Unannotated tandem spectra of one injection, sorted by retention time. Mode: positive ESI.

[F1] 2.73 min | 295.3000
msms <- data.frame(mz = c(55.0566, 57.0382, 57.0753, 95.0878, 109.1021, 111.1148, 123.1180, 149.0216, 151.1475, 161.0961, 222.1265, 263.2404, 295.2956),
  abundance = c(4, 4, 8, 10, 7, 15, 8, 21, 9, 18, 26, 23, 100))

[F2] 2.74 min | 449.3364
msms <- data.frame(mz = c(59.0622, 407.2509, 431.3652, 449.3335),
  abundance = c(26, 1, 14, 100))

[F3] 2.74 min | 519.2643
msms <- data.frame(mz = c(121.0632, 137.0599, 138.0618, 159.0646, 160.0711, 174.1264, 201.0186, 379.2850, 382.3039, 382.3279, 442.3218, 475.3690, 475.4083, 484.3792, 502.3261, 504.3286, 504.3541, 519.2633),
  abundance = c(5, 5, 1, 5, 2, 3, 2, 3, 8, 1, 4, 8, 1, 3, 26, 3, 1, 100))

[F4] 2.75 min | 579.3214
msms <- data.frame(mz = c(301.1398, 570.9133),
  abundance = c(100, 5))

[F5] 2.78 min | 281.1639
msms <- data.frame(mz = c(122.0307, 123.0318, 149.0232, 150.0259, 151.0279, 205.0843, 206.0889, 207.0934, 281.1616),
  abundance = c(5, 4, 50, 86, 100, 6, 8, 25, 35))

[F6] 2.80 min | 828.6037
msms <- data.frame(mz = c(89.0570, 133.0821, 307.2670, 309.2809, 379.2634, 379.2812, 397.3311, 441.3464, 472.2574, 643.5013, 811.5580, 811.5867, 828.5994),
  abundance = c(1, 2, 1, 15, 1, 1, 2, 1, 1, 2, 4, 1, 100))

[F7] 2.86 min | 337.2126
msms <- data.frame(mz = c(59.0624, 279.0904, 337.2125),
  abundance = c(100, 4, 56))

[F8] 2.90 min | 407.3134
msms <- data.frame(mz = c(59.0616, 87.0534, 128.0842, 129.0524, 129.1014, 152.9851, 263.1850, 301.1443, 302.9792, 305.2436, 321.2521, 347.2394, 347.2781, 389.3077, 389.3349, 389.3600, 407.3121),
  abundance = c(2, 1, 1, 1, 6, 1, 1, 4, 1, 1, 4, 1, 1, 2, 1, 1, 100))

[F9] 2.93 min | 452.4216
msms <- data.frame(mz = c(173.0875, 239.1611, 308.2810, 308.2960, 336.3215, 336.3522, 417.3002, 417.3428, 434.4029, 435.3625, 452.4203),
  abundance = c(3, 6, 3, 12, 45, 5, 4, 3, 12, 4, 100))

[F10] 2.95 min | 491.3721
msms <- data.frame(mz = c(59.0616, 89.0580, 133.0858, 177.1098, 221.1369, 362.1779, 362.2317, 395.2455, 430.2759, 431.2244, 431.3305, 447.2786, 448.2855, 474.2750, 474.3159, 474.3397, 482.8570, 491.3724),
  abundance = c(5, 4, 12, 4, 4, 6, 4, 5, 9, 4, 4, 11, 35, 4, 17, 5, 27, 100))

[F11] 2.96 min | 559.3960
msms <- data.frame(mz = c(59.0623, 113.0569, 358.0674, 374.1093, 476.0053, 476.0352, 477.2424, 499.2124, 499.2747, 499.3126, 501.3900, 523.3548, 524.3673, 524.4400, 559.3978),
  abundance = c(8, 1, 1, 1, 1, 1, 1, 1, 2, 1, 2, 1, 1, 1, 100))

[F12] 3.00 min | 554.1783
msms <- data.frame(mz = c(207.0313, 223.0637, 266.9999, 281.0514, 297.0811, 355.0699, 371.1011, 445.1185, 519.1348, 537.1524, 537.4338, 554.1753),
  abundance = c(7, 22, 16, 19, 7, 63, 100, 4, 5, 9, 10, 31))

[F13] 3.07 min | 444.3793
msms <- data.frame(mz = c(59.0622, 102.1247, 109.1035, 293.2470, 310.2085, 335.3040, 363.3006, 373.1630, 384.2488, 395.3076, 409.3567, 409.4018, 427.2538, 427.2932, 427.3383, 427.3706, 427.4111, 444.3795),
  abundance = c(22, 2, 2, 2, 4, 2, 1, 2, 1, 5, 3, 3, 2, 1, 6, 6, 1, 100))

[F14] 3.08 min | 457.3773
msms <- data.frame(mz = c(59.0621, 173.0397, 181.0830, 323.2098, 323.2334, 337.2334, 397.2603, 397.2962, 397.3399, 399.3285, 422.3768, 439.3304, 439.3646, 440.2018, 440.2578, 440.2785, 440.3845, 457.3778),
  abundance = c(23, 2, 1, 1, 4, 2, 4, 2, 3, 7, 1, 2, 1, 3, 1, 1, 1, 100))

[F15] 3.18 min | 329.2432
msms <- data.frame(mz = c(71.0887, 81.0688, 85.1017, 98.9846, 140.1122, 154.0808, 174.9970, 176.9905, 183.0623, 231.2082, 250.9940, 251.0172, 253.0014, 287.1612, 312.2945, 312.3220, 329.2408),
  abundance = c(1, 1, 1, 10, 1, 1, 5, 3, 3, 1, 1, 1, 3, 1, 2, 2, 100))

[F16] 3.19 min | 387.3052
msms <- data.frame(mz = c(83.0884, 131.0677, 132.0455, 149.0727, 173.1341, 214.1556, 215.1367, 239.2426, 269.1211, 301.1543, 310.2722, 327.0732, 327.2155, 329.2426, 369.3063, 370.1205, 370.3663, 387.3048),
  abundance = c(2, 2, 2, 9, 2, 2, 2, 6, 2, 2, 30, 7, 6, 6, 2, 2, 2, 100))

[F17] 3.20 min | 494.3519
msms <- data.frame(mz = c(163.1118, 175.1127, 176.1138, 177.1147, 213.0949, 214.0951, 215.1025, 269.1532, 270.1543, 271.1583, 325.2212, 326.2207, 327.2233, 421.2558, 453.3347, 476.2299, 476.3362, 494.3517),
  abundance = c(3, 5, 6, 3, 3, 3, 3, 9, 19, 15, 11, 36, 42, 6, 4, 6, 3, 100))

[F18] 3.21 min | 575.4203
msms <- data.frame(mz = c(59.0625, 149.0234, 150.0256, 205.0858, 206.0900, 279.1607, 280.1622, 296.1905, 310.2678, 387.3019, 499.3538, 515.3365, 517.3600, 517.3878, 573.5883, 573.6179, 573.6631, 575.4175),
  abundance = c(6, 8, 2, 5, 3, 11, 11, 1, 1, 18, 9, 1, 5, 1, 1, 1, 1, 100))

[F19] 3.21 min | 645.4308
msms <- data.frame(mz = c(301.0757, 301.1404, 367.2822, 585.3915, 615.3323, 628.4750),
  abundance = c(4, 100, 16, 4, 4, 6))

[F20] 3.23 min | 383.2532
msms <- data.frame(mz = c(301.1389, 323.2248, 341.2331, 365.3275, 383.2530),
  abundance = c(11, 70, 3, 3, 100))

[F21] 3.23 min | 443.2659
msms <- data.frame(mz = c(309.2106, 323.2264, 324.2337, 365.2355, 383.2506, 399.1732, 443.2611),
  abundance = c(37, 26, 1, 1, 13, 1, 100))

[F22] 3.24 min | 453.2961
msms <- data.frame(mz = c(100.1110, 309.2907, 309.3064, 327.2816, 327.2999, 367.2963, 400.3246, 418.3363, 435.2870),
  abundance = c(13, 15, 6, 58, 61, 4, 31, 18, 100))

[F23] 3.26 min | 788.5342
msms <- data.frame(mz = c(184.0726, 309.2096, 310.2108, 383.2468, 384.2501, 401.2627, 402.2622, 443.2676, 444.2704, 603.5339, 636.4971, 654.5050, 668.5253, 688.4569, 727.5302, 728.5419, 728.5995, 770.5528),
  abundance = c(22, 26, 16, 7, 8, 4, 5, 91, 100, 35, 13, 23, 5, 4, 6, 68, 6, 10))

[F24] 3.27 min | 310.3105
msms <- data.frame(mz = c(55.0576, 57.0710, 69.0696, 101.0572, 121.0947, 128.1128, 135.1136, 149.0247, 164.0224, 205.0768, 209.1218, 228.2342, 237.1159, 250.1221, 279.1690, 293.1745, 293.1984, 310.3128),
  abundance = c(1, 2, 1, 3, 1, 2, 2, 7, 3, 3, 1, 9, 2, 2, 1, 12, 5, 100))

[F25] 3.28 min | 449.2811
msms <- data.frame(mz = c(59.0637, 104.9941, 360.3558, 367.2584, 367.2806, 389.2442, 389.2654, 431.3512, 449.2844),
  abundance = c(60, 11, 5, 5, 100, 20, 34, 3, 62))

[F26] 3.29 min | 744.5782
msms <- data.frame(mz = c(177.1129, 184.0704, 293.2007, 301.1425, 313.3138, 545.3590, 586.3068, 603.4398, 603.4673, 603.5322, 630.3782, 684.4912, 700.5212, 709.5549, 726.4781, 727.5140, 727.5573, 744.5757),
  abundance = c(1, 4, 1, 4, 1, 1, 1, 1, 17, 14, 1, 1, 1, 1, 2, 1, 10, 100))

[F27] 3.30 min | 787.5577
msms <- data.frame(mz = c(184.0717, 185.0681, 309.2076, 383.2460, 397.2887, 401.2635, 443.2070, 443.2654, 443.3165, 503.1889, 635.4882, 635.5059, 653.5015, 727.5388, 769.4919, 769.5193, 787.5512),
  abundance = c(5, 1, 4, 2, 1, 2, 2, 28, 2, 1, 1, 1, 3, 11, 2, 1, 100))

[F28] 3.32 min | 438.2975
msms <- data.frame(mz = c(113.0004, 169.0244, 421.2705, 438.2986),
  abundance = c(10, 63, 100, 29))

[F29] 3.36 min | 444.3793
msms <- data.frame(mz = c(59.0620, 88.1139, 105.0326, 185.1171, 211.0902, 212.0942, 213.0969, 234.1831, 310.2151, 311.2930, 318.1215, 323.2102, 324.2238, 351.2188, 377.3241, 409.3373, 427.3669, 442.8565),
  abundance = c(100, 7, 21, 13, 12, 59, 7, 10, 18, 76, 18, 12, 13, 7, 7, 15, 20, 8))

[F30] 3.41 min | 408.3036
msms <- data.frame(mz = c(71.0872, 113.1333, 149.0233, 167.0329, 261.1472, 279.1583, 391.2842, 408.2998),
  abundance = c(4, 4, 100, 17, 4, 13, 76, 15))

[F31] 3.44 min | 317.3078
msms <- data.frame(mz = c(59.0587, 88.1174, 98.9731, 98.9808, 256.9551, 256.9687),
  abundance = c(11, 81, 6, 17, 100, 23))

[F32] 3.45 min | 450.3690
msms <- data.frame(mz = c(59.0623, 60.0653, 60.0834, 88.1138, 149.0224, 334.3204, 349.2506, 361.3576, 390.2600, 415.3311, 433.2534),
  abundance = c(100, 13, 7, 6, 6, 4, 21, 46, 13, 7, 3))

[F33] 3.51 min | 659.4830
msms <- data.frame(mz = c(89.0609, 117.0884, 133.0864, 177.1125, 221.1370, 265.1621, 301.1421, 341.3408, 353.2162, 385.3568, 385.3737, 397.2431, 516.3192, 642.4454, 650.9210, 650.9690, 657.3990, 659.4801),
  abundance = c(2, 1, 5, 3, 1, 1, 2, 1, 1, 1, 1, 1, 1, 2, 1, 11, 1, 100))

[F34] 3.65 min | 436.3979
msms <- data.frame(mz = c(89.0573, 113.1322, 133.0875, 149.0231, 167.0271, 195.1208, 217.0474, 261.1561, 279.1446, 280.0396, 342.9928, 343.0109, 377.1121, 391.2739, 391.2873, 419.3717, 436.4032),
  abundance = c(7, 4, 6, 22, 4, 6, 3, 3, 5, 3, 10, 30, 3, 14, 21, 100, 27))

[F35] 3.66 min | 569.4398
msms <- data.frame(mz = c(59.0646, 159.0411, 211.0543, 291.2415, 431.2080, 472.3539, 552.3036, 552.3446, 569.4423),
  abundance = c(5, 4, 2, 2, 3, 13, 50, 5, 100))

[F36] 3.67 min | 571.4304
msms <- data.frame(mz = c(89.0603, 133.0851, 177.1097, 221.1391, 243.1479, 265.1646, 309.1977, 341.3371, 353.2189, 385.3593, 397.2404, 413.2672, 436.7723, 554.3895, 562.9131, 563.4040, 563.4291, 571.4258),
  abundance = c(4, 5, 5, 2, 1, 1, 1, 1, 1, 2, 1, 4, 3, 1, 29, 2, 1, 100))

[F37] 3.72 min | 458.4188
msms <- data.frame(mz = c(88.1130, 285.1664, 286.1686, 323.1983, 323.2315, 324.2285, 369.3365, 377.3158, 381.2988, 397.2885, 398.2424, 398.2968, 409.3228, 423.3189, 423.3749, 441.3076, 441.3228, 441.3553),
  abundance = c(100, 11, 12, 11, 28, 92, 11, 9, 12, 13, 9, 95, 12, 17, 7, 29, 21, 12))

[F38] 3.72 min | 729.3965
msms <- data.frame(mz = c(59.0626, 184.0679, 302.1393, 338.3349, 339.1462, 339.2227, 339.2804, 413.2729, 451.3460, 451.3747, 669.1760, 669.2235, 669.2935, 669.3434, 711.2957, 711.4312, 712.5422, 729.3983),
  abundance = c(3, 1, 1, 2, 2, 2, 1, 1, 1, 1, 1, 3, 1, 3, 1, 1, 2, 100))

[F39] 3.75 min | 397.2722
msms <- data.frame(mz = c(59.0625, 88.1138, 119.0286, 155.0300, 173.0436, 209.0754, 285.1644, 285.1834, 296.1900, 308.2969, 323.2289, 337.2338, 337.3151, 347.3009, 355.2691, 379.3247, 379.3575, 380.3360),
  abundance = c(19, 11, 24, 52, 68, 8, 100, 18, 23, 8, 40, 28, 27, 21, 13, 11, 18, 18))

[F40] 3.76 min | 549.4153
msms <- data.frame(mz = c(89.0599, 133.0845, 177.1121, 204.9753, 213.0887, 214.0948, 219.1725, 220.1794, 243.1469, 317.1021, 326.2204, 489.2499, 513.1783, 532.3575, 532.3954, 540.9025, 541.3904, 549.4154),
  abundance = c(3, 3, 3, 2, 3, 2, 3, 2, 2, 6, 3, 18, 2, 8, 3, 23, 4, 100))

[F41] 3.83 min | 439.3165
msms <- data.frame(mz = c(59.0610, 398.2875, 407.3422, 421.3620, 422.3650, 439.3229),
  abundance = c(2, 6, 1, 1, 4, 100))

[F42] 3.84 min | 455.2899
msms <- data.frame(mz = c(301.1414, 413.2676, 414.2703, 455.2962),
  abundance = c(3, 14, 100, 22))

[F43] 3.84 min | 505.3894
msms <- data.frame(mz = c(59.0621, 71.0896, 89.0591, 115.0893, 124.0797, 133.0839, 177.1107, 221.1343, 221.1541, 243.1475, 253.2867, 301.1418, 309.1910, 362.2201, 488.3542, 488.3807, 496.8739, 505.3896),
  abundance = c(2, 2, 7, 6, 2, 9, 11, 3, 2, 5, 2, 2, 2, 5, 2, 5, 39, 100))

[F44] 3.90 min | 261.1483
msms <- data.frame(mz = c(59.0634, 71.9558, 98.9765, 99.9774, 139.9993, 141.0094, 158.9923, 159.0378, 160.0019, 160.0230, 200.0295, 220.0494, 226.1821),
  abundance = c(13, 11, 100, 34, 15, 25, 38, 51, 19, 11, 18, 6, 19))

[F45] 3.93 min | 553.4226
msms <- data.frame(mz = c(59.0631, 88.1111, 163.1253, 184.0676, 193.1520, 265.2708, 321.1057, 379.2345, 413.2642, 466.3958, 475.8450, 493.2426, 493.3413, 495.2131, 535.3873, 536.4623, 536.4754),
  abundance = c(95, 28, 17, 53, 12, 28, 64, 34, 18, 19, 28, 29, 96, 29, 20, 100, 50))

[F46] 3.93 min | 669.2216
msms <- data.frame(mz = c(59.0625, 279.0937, 279.1625, 391.3218, 413.2556, 413.2746, 609.2491, 609.3693, 652.5067, 669.2210),
  abundance = c(16, 4, 2, 2, 1, 2, 2, 6, 1, 100))

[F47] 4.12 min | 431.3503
msms <- data.frame(mz = c(360.3746, 378.3838, 395.3894, 396.3936, 413.4026, 414.4034, 431.3551),
  abundance = c(7, 8, 5, 100, 3, 56, 14))

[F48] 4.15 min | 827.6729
msms <- data.frame(mz = c(413.2679, 435.3813, 436.3871, 437.3962, 827.6776),
  abundance = c(12, 6, 11, 100, 28))

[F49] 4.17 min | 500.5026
msms <- data.frame(mz = c(88.0774, 88.1123, 309.2801, 374.9731, 381.3283, 414.2599, 415.3953, 419.3984, 447.4176, 465.2965, 465.3672, 465.3985, 482.2166, 482.4066, 483.3436, 483.3698, 483.4243, 500.4994),
  abundance = c(10, 73, 5, 15, 3, 6, 3, 3, 5, 9, 3, 11, 3, 14, 8, 8, 9, 100))

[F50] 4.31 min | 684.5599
msms <- data.frame(mz = c(133.0900, 294.2001, 294.2159, 341.0257, 355.0689, 365.2244, 365.2439, 413.2768, 414.2743, 429.0881, 504.4409, 549.4124, 624.3433, 631.4982, 667.4672, 667.5178, 667.5409, 684.5618),
  abundance = c(2, 2, 1, 3, 2, 2, 1, 1, 3, 3, 2, 1, 2, 2, 3, 4, 8, 100))

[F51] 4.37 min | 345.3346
msms <- data.frame(mz = c(57.0350, 59.0615, 71.0858, 152.0628, 155.0264, 229.1076, 251.0481, 262.9755, 277.2091, 285.1667, 296.2301, 309.2436, 327.2572, 327.2826, 327.3025, 328.0788, 328.2653, 329.0021),
  abundance = c(6, 8, 3, 5, 13, 26, 6, 9, 4, 77, 15, 18, 7, 7, 7, 100, 32, 5))

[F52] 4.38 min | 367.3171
msms <- data.frame(mz = c(88.0743, 88.1124, 89.1150, 280.0942, 322.3109, 367.3180),
  abundance = c(1, 23, 11, 1, 2, 100))

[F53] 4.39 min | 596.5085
msms <- data.frame(mz = c(89.0589, 133.0870, 159.0376, 177.1103, 327.1970, 341.3403, 499.3757, 561.4426, 579.3329, 579.3727, 579.4837, 596.5093),
  abundance = c(1, 2, 2, 3, 2, 2, 9, 1, 25, 3, 37, 100))

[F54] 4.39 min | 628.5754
msms <- data.frame(mz = c(177.1056, 291.2362, 303.2722, 308.3038, 335.2654, 350.3371, 355.2132, 359.2058, 383.2502, 439.3502, 453.3586, 485.3441, 485.3651, 593.4261, 610.5708, 611.4352, 611.4862, 628.5739),
  abundance = c(1, 1, 2, 2, 1, 1, 2, 1, 1, 1, 1, 7, 1, 1, 12, 1, 9, 100))

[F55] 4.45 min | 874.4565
msms <- data.frame(mz = c(575.5029, 597.4857, 787.4278, 857.5187, 874.4606),
  abundance = c(4, 89, 23, 16, 100))

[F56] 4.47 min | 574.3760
msms <- data.frame(mz = c(137.0595, 149.0223, 205.0860, 217.0173, 279.1581, 296.1906, 557.3458, 557.3826, 557.4312, 574.3804),
  abundance = c(29, 39, 36, 11, 77, 4, 5, 3, 6, 100))

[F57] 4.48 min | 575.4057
msms <- data.frame(mz = c(121.0650, 201.0222, 541.3547, 558.3837, 575.4131),
  abundance = c(16, 11, 6, 100, 18))

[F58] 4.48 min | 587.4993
msms <- data.frame(mz = c(59.0627, 311.2438, 311.2662, 312.2757, 413.2698, 440.3663, 483.2870, 505.3728, 552.4121, 587.4913),
  abundance = c(6, 1, 3, 7, 4, 2, 3, 2, 1, 100))

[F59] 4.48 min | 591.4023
msms <- data.frame(mz = c(137.0596, 217.0164, 557.3593, 574.3764),
  abundance = c(19, 8, 9, 100))

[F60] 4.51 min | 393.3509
msms <- data.frame(mz = c(71.0869, 114.1338, 149.0229, 150.0264, 151.0284, 167.0338, 168.0375, 169.0394, 263.1599, 280.1603, 281.1649, 376.2646, 393.3483),
  abundance = c(6, 5, 100, 91, 59, 11, 13, 11, 8, 15, 15, 6, 49))

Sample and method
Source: Aedes albopictus
Run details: treatment: short day photoperiod (8h light:16h dark), diapause; material: eggs; time: 11 days post-oviposition; method: QTOF positive mode
Title: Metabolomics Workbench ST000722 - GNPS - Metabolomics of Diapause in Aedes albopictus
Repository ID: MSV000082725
